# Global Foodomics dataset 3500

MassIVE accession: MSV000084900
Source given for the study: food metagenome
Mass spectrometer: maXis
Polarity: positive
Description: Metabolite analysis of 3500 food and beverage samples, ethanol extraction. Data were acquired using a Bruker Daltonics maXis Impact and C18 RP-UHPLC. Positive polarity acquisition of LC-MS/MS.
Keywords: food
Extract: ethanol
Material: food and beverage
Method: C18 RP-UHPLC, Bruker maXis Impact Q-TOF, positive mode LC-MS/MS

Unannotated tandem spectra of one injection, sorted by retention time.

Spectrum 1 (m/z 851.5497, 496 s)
++++ 60-100%: [851.5473]
++ 5-25%: [521.3082 848.5237 849.5258]
+ 0-5%: [571.3038 847.5132 184.0723 353.2275 522.3112 572.3265]

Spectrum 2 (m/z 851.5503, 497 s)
++++ 60-100%: [851.5505]
+ 0-5%: [521.3106 571.3096 849.5392 184.0732 848.5094 522.3129 572.2966 353.2359 529.3768]

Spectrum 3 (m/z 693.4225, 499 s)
++++ 60-100%: [693.4205]
++ 5-25%: [521.3075 413.1794 269.1767 522.3142]
+ 0-5%: [184.0734 531.4073 675.4365 691.4487 93.0685]

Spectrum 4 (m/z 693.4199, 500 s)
++++ 60-100%: [693.4185]
++ 5-25%: [521.3065 413.1771 522.3172]
+ 0-5%: [195.1044 691.4345 263.2331 335.2500 458.2443 230.1451]

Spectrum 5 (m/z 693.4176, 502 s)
++++ 60-100%: [693.4178]
++ 5-25%: [521.3085 413.1785]
+ 0-5%: [414.1822 522.3031 358.2050 337.2781 62.8869 109.1027 691.4310]

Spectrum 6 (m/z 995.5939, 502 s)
++++ 60-100%: [995.5901]
++ 5-25%: [993.5755]
+ 0-5%: [683.3663 992.5616 684.3622 340.1158 493.3921 715.3542]

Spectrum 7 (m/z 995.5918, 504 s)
++++ 60-100%: [995.5907]
+++ 25-60%: [993.5781]
++ 5-25%: [511.2881 512.2993]
+ 0-5%: [683.3663 369.2633 337.2740 992.5793]

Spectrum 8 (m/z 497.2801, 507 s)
++++ 60-100%: [497.2795]
+++ 25-60%: [441.2176]
++ 5-25%: [184.0744 495.2760 495.4209]

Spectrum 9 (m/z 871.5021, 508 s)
++++ 60-100%: [871.5040]
++ 5-25%: [615.2621 659.3684]
+ 0-5%: [519.2650 616.2781 184.0710 867.5473]

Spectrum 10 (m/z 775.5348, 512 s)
++++ 60-100%: [184.0741]
++ 5-25%: [613.4816 306.2791 614.4904 338.2702 772.6196]
+ 0-5%: [775.5344 307.2821 773.6245]

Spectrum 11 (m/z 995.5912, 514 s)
++++ 60-100%: [995.5894]
++ 5-25%: [992.5593 993.5855 991.5665 683.3681 379.2849]
+ 0-5%: [644.0088 337.2720 633.5082 935.5385]

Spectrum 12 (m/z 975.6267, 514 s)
++++ 60-100%: [337.2733]
+++ 25-60%: [633.5068 338.2765 353.2701]
++ 5-25%: [615.4979 279.2325 371.2813 634.5107 354.2701 616.5021]
